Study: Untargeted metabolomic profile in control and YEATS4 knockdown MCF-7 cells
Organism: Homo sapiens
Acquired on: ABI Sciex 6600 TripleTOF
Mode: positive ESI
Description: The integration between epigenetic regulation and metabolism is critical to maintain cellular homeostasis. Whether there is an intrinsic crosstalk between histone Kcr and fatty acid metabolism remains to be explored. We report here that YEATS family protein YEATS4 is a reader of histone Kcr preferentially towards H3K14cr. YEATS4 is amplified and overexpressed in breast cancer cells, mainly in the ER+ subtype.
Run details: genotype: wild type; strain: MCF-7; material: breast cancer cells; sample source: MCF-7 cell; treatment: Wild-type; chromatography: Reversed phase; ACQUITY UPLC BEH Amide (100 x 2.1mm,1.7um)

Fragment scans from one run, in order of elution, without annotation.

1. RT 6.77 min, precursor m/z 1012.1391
809.045 74
608.117 25
405.028 4
348.088 7
204.094 100

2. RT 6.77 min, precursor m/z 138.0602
96.049 100
82.067 9
78.037 10
69.036 19
68.052 27
67.042 9
43.020 9
42.036 8
41.040 22

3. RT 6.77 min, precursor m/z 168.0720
138.058 17
96.046 100
69.036 11
53.039 5
43.018 7

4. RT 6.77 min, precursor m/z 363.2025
363.205 52
345.187 17
321.202 13
268.146 21
234.152 63
216.142 38
199.076 17
198.129 13
181.067 13
147.115 90
136.067 13
130.090 99
129.104 96
102.057 13
101.111 13
96.051 21
84.082 98
60.046 100

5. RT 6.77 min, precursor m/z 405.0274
113.036 7
97.032 100

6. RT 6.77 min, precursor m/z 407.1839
204.094 31
186.085 24
168.072 27
144.070 17
138.059 100
126.060 49
97.031 5
84.045 9

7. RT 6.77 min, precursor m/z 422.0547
97.031 100

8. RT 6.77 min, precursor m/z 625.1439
405.026 12
204.096 100
186.085 16
168.072 9
138.059 8
97.031 13

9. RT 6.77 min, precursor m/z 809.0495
809.038 15
501.055 4
484.997 15
405.029 100
307.046 9
292.994 8
274.982 9
204.094 28
186.083 7
138.056 4
97.031 30

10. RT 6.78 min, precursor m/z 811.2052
407.187 7
405.026 13
204.094 100
186.083 9
168.072 7
138.059 5

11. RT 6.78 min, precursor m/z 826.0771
809.049 100
501.058 4
484.991 25
405.029 90
307.046 6
274.978 5
204.096 7
97.030 10

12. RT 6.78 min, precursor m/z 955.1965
752.094 4
348.089 100

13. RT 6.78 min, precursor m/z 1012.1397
809.049 100
608.118 33
405.029 5
348.086 7
204.094 100
186.083 5

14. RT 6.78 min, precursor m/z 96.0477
96.046 100
78.038 35
69.033 17
68.052 35
62.897 15
61.950 15
60.013 15
59.078 15
55.929 17
54.038 15
53.004 15
51.029 35
48.998 15
44.015 15
42.973 15
42.036 35
41.042 35
40.045 15

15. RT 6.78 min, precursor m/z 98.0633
89.897 13
81.048 25
80.051 25
70.062 13
58.055 13
56.965 25
56.052 25
55.918 11
54.984 11
54.036 100
53.039 51
51.023 11
44.012 13
43.030 25
42.034 63
41.909 11
41.028 13
40.020 38

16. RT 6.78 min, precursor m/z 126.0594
97.052 8
96.046 100
84.047 25
81.044 17
80.050 8
70.068 17
68.051 34
61.912 7
61.000 7
58.943 7
56.977 7
56.052 8
53.980 7
53.039 25
51.924 7
43.018 7
42.034 8
41.040 25

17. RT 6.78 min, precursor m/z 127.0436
109.036 100
105.854 33
97.056 33
85.052 33
81.036 100
69.039 33
68.052 33
61.038 33
55.020 33
54.039 33
53.041 67
52.020 29
49.994 29
49.047 29
47.039 29
43.017 67
41.036 29
40.027 33

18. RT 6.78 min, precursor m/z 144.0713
99.042 33
98.028 25
97.032 25
84.049 33
83.038 42
81.037 33
80.050 33
72.045 61
71.012 33
70.030 100
69.034 96
68.050 33
56.049 33
55.018 90
53.041 25
44.052 42
43.018 42
41.039 25

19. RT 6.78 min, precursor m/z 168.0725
138.061 11
96.046 100
81.036 7
69.036 9
68.050 4
53.040 6
43.018 8

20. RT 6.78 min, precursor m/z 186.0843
144.070 34
138.061 63
126.058 38
109.031 20
99.046 7
98.064 32
97.031 23
96.048 100
84.047 23
83.015 9
81.036 26
80.050 13
70.067 14
69.035 22
68.051 10
56.050 10
53.040 8
43.019 12

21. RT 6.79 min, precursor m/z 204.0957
144.071 26
138.059 100
126.060 27
109.031 11
98.062 21
97.031 14
96.048 75
84.047 25
81.036 12
80.052 6
70.067 5
69.035 11
56.051 5
43.019 7

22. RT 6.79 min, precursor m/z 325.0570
144.070 35
138.063 74
126.060 26
114.058 5
113.039 6
109.033 13
99.046 5
98.064 21
97.030 100
96.046 50
84.047 20
81.035 8
80.050 4
70.067 7
69.035 19
68.051 8

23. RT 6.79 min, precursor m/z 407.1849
204.094 35
186.085 31
168.072 33
144.071 19
138.061 100
126.060 58
98.064 4
96.046 5
84.047 10

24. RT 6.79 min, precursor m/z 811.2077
407.187 6
405.023 6
204.094 100
186.085 14
168.070 13
138.058 12
126.058 5

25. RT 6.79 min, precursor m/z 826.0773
809.054 100
484.997 22
405.029 83
307.038 5
292.998 4
97.032 14

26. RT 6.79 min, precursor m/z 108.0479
92.049 50
85.904 50
81.047 50
80.052 100
78.038 50
61.980 43
59.925 43
58.998 43
57.889 43
55.054 43
54.038 43
53.044 100
52.926 43
51.019 43
49.044 43
47.915 43
41.064 43
40.906 43

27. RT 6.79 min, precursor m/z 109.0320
81.036 50
78.077 50
66.931 43
65.971 43
65.039 43
62.930 43
61.897 43
61.091 43
59.995 43
55.017 50
54.033 50
53.039 100
51.935 43
48.039 43
45.957 43
44.945 43
44.015 43
40.990 43

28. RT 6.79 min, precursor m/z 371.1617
186.086 40
168.071 60
144.071 60
138.062 100
129.056 100
126.058 80
111.047 80
109.033 20
101.060 20
98.062 40
96.050 20
88.025 20
83.895 20
81.032 40
74.908 20
71.092 20
60.042 20
57.072 60

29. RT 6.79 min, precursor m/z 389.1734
208.019 50
204.094 75
186.081 50
155.096 25
144.071 50
141.114 25
138.056 75
135.852 25
130.074 25
129.058 50
126.058 100
116.075 25
111.150 25
111.048 75
102.066 25
100.067 25
84.030 25
70.069 25

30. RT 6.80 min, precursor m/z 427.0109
386.029 14
347.037 90
329.029 40
314.981 14
296.966 14
286.023 7
271.993 9
249.063 29
232.957 7
227.077 7
216.994 33
200.940 100
184.065 14
137.068 34
136.065 59
120.968 7
98.034 7
97.032 29

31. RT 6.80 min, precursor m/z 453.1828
439.953 30
347.045 30
298.076 30
271.104 30
253.123 30
249.058 30
220.862 30
200.936 30
196.067 30
177.039 15
176.830 15
175.960 15
174.104 15
163.089 15
148.069 30
137.064 30
136.065 45
120.047 100

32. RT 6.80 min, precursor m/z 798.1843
204.096 100
186.084 28
168.073 7
144.069 6
138.062 5

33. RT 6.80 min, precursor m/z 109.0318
105.108 24
88.979 12
87.018 12
81.036 36
79.922 12
79.032 12
76.877 12
74.930 12
73.037 12
66.050 12
65.044 12
64.019 12
58.060 12
55.023 12
53.038 100
51.023 36
45.907 12
43.998 12

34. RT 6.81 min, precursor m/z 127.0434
109.034 46
97.052 30
85.079 46
81.035 100
68.052 46
59.052 15
56.991 15
56.057 15
55.019 15
54.042 15
53.040 76
51.918 15
49.027 15
47.063 15
45.074 15
43.018 46
41.040 30
40.028 15

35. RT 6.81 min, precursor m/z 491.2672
491.262 100
473.230 17
386.184 10
368.158 10
362.217 17
261.177 13
187.081 10
183.087 7
182.097 7
172.120 7
155.080 7
147.117 10
129.104 10
104.113 7
102.059 13
87.873 7
84.081 7
78.892 7

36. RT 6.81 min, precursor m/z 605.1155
545.909 30
432.290 30
258.115 30
224.172 15
223.117 15
220.098 15
218.880 15
217.815 15
216.855 15
204.092 100
193.025 15
191.779 15
186.077 61
168.073 46
151.805 30
136.067 30
86.100 30
47.040 30

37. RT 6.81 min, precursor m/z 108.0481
106.031 20
100.901 20
81.048 60
80.052 60
78.036 100
68.963 20
58.023 17
56.052 17
55.901 17
54.037 20
53.038 40
52.018 17
51.024 17
50.030 17
48.911 17
46.973 17
42.969 17
41.933 17

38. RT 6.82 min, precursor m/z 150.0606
112.846 33
108.908 100
106.029 33
93.047 33
86.054 67
85.049 33
84.053 33
77.037 33
74.992 33
74.057 33
70.066 33
66.042 33
65.036 33
61.013 67
57.039 33
56.051 67
46.930 33
42.034 67

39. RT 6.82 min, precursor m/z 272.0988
197.062 49
179.051 19
169.070 29
154.984 19
153.070 100
151.053 84
123.061 19
95.064 10
92.021 10
86.099 19
83.086 19
81.045 10
78.991 10
75.029 19
70.068 10
69.048 10
63.021 10
60.958 10

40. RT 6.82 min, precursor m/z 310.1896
235.062 7
213.132 64
208.068 8
172.034 6
164.022 30
146.013 11
144.032 14
130.056 14
126.060 16
118.019 16
116.075 20
98.065 14
97.031 9
84.045 39
78.020 61
76.023 23
70.068 100
60.993 7

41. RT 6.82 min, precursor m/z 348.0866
136.067 100
97.031 4

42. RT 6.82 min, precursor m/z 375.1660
136.067 100

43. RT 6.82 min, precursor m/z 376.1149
204.094 37
186.085 67
168.070 15
144.070 90
138.059 100
127.046 15
126.058 70
109.033 15
98.068 15
97.881 15
97.034 15
96.051 22
84.048 15
70.062 7
69.034 7
60.047 22
52.958 7
42.915 7

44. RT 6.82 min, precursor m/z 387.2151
338.726 19
272.186 100
255.146 19
184.085 19
177.002 9
175.131 19
162.801 9
158.105 9
142.016 9
138.053 9
136.065 9
126.056 9
125.003 19
112.092 9
110.057 9
97.032 9
84.047 9
70.066 19

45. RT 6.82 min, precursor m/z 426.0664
136.065 100
97.031 20

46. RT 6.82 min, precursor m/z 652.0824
448.999 100
293.116 7
136.063 49
97.035 7

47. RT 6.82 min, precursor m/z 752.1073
562.034 9
484.867 9
448.999 17
383.788 4
357.937 4
356.200 4
351.100 4
348.086 100
267.150 4
250.100 4
225.118 4
218.066 4
205.089 4
203.169 4
136.067 13
135.118 4
134.915 4
87.036 4

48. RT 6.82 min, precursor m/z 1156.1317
1085.090 11
752.105 42
405.345 6
390.824 6
378.815 6
360.105 6
348.083 100
344.106 6
323.875 6
319.173 6
313.054 6
307.982 6
300.118 6
299.041 6
176.173 6
166.993 6
136.070 11
132.996 6

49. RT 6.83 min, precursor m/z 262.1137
202.985 20
184.974 89
159.073 10
147.079 10
142.039 10
130.054 39
101.074 15
98.987 100
88.043 10
87.047 10
86.099 20
84.047 95
80.975 27
76.042 15
74.025 15
70.030 15
57.034 15
46.030 10

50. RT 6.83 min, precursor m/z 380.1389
322.082 23
315.136 34
306.091 23
297.133 23
223.073 23
214.132 23
202.083 23
181.071 45
171.082 100
165.075 23
156.070 23
136.063 23
130.053 34
123.056 56
116.063 23
84.048 34
76.022 34
70.070 23

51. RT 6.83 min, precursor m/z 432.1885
432.189 100
315.148 67
281.138 67
232.100 67
212.114 67
206.785 67
179.057 33
171.086 67
170.080 33
165.158 33
157.981 33
155.082 33
147.142 33
145.061 33
143.086 33
136.060 33
134.048 33
70.069 67

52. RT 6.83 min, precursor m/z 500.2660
403.212 100
385.196 100
364.859 50
341.175 50
329.063 50
324.877 50
292.037 50
260.102 50
257.154 50
251.128 50
244.258 50
230.824 50
216.934 50
187.077 50
138.046 50
94.905 50
72.084 50
59.035 50

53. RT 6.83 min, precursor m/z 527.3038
476.213 16
412.247 16
315.181 16
297.172 31
226.163 8
213.134 100
202.171 8
186.132 16
181.783 8
179.055 8
161.005 8
138.034 8
136.065 8
130.045 8
129.104 16
123.064 8
104.984 8
70.064 8

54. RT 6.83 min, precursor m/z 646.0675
646.062 16
534.042 5
460.993 5
442.980 100
427.015 42
399.962 6
347.046 5
330.947 5
328.935 6
312.927 8
242.056 5

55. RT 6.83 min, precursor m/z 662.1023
646.065 28
557.263 28
487.985 28
442.980 100
428.059 28
254.780 14
235.084 14
230.280 14
206.068 14
204.092 14
203.217 14
160.021 14
136.065 14
129.117 14
126.022 14
123.061 14
108.069 14
94.127 14

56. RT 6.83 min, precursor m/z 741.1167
542.084 23
524.082 82
428.056 100
232.094 19
136.067 23

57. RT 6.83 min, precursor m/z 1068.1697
664.147 100
542.087 8
524.086 5

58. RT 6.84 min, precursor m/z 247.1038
149.077 5
148.066 11
136.067 100

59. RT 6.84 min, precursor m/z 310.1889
235.062 5
226.081 6
213.132 69
181.047 11
164.026 20
146.014 12
144.034 5
130.051 15
126.058 18
118.017 12
116.076 21
98.062 12
97.031 8
84.046 29
78.020 62
76.024 21
70.068 100
60.992 6

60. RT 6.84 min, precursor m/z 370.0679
250.109 41
235.002 13
213.136 26
158.048 100
155.014 13
143.960 7
142.032 7
136.064 26
130.053 7
126.068 7
123.047 7
120.965 43
119.013 57
118.035 7
116.071 13
97.031 20
78.020 20
70.070 20

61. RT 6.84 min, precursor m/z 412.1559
291.077 46
262.143 19
245.078 28
234.102 46
216.097 100
206.105 19
198.081 28
179.055 19
170.032 37
162.029 19
158.043 19
144.017 19
136.073 19
130.055 28
104.108 19
84.046 19
76.024 19
70.070 19

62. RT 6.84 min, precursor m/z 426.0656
136.065 100
97.030 11

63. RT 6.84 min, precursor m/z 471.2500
471.249 100
428.053 8
384.171 8
351.147 8
274.107 8
227.111 8
226.079 5
212.069 5
209.073 8
208.064 8
200.118 10
199.121 5
180.067 5
172.110 5
136.067 60
130.056 5
123.062 10
97.034 5

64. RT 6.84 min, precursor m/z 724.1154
664.151 4
602.061 4
542.088 24
524.083 94
444.117 5
428.059 100
232.092 20
136.067 22

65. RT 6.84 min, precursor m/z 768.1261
768.135 38
671.345 5
646.076 100
645.069 7
628.061 55
602.040 7
558.263 5
548.082 5
532.027 62
531.020 7
452.075 5
428.056 7
354.090 9
261.132 23
250.105 7
232.098 5
136.065 25
107.975 5

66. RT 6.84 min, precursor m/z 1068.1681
1068.153 9
946.117 7
664.140 100
646.076 5
542.081 14
524.096 5

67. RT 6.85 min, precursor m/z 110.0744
104.954 19
93.048 100
92.105 19
83.063 96
82.054 58
81.049 58
69.046 38
66.037 58
57.061 19
56.053 77
54.035 38
52.916 16
49.995 16
49.037 16
47.916 16
45.020 16
43.988 16
43.047 19

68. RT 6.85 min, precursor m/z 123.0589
123.059 16
80.051 100
78.036 45
53.039 14
42.033 5

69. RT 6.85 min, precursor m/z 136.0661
136.069 33
119.038 100
94.043 9
92.025 20
80.054 9
67.032 8
65.012 4
55.030 4

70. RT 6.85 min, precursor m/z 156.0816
110.076 100
95.062 13
93.046 36
83.063 71
82.054 20
81.046 13
68.050 6
56.049 10

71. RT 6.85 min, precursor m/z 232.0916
214.089 13
204.092 21
186.079 13
173.077 10
162.083 10
136.067 36
135.052 10
110.076 100
97.032 13
95.066 6
93.046 24
85.031 6
83.062 31
82.058 13
81.044 13
70.064 10
69.038 10
56.050 13

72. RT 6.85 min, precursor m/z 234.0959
123.058 100
106.032 5
84.047 20
83.037 4
80.051 8
78.035 6
56.051 12

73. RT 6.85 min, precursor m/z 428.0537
348.091 10
136.065 100
123.058 16
97.030 12

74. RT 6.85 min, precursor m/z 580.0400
580.042 5
562.021 7
536.237 5
524.077 7
484.010 7
466.004 100
428.044 48
408.055 5
386.030 16
370.073 5
351.977 5
348.086 10
330.950 10
312.932 13
250.107 5
232.094 7
216.908 7
136.065 29
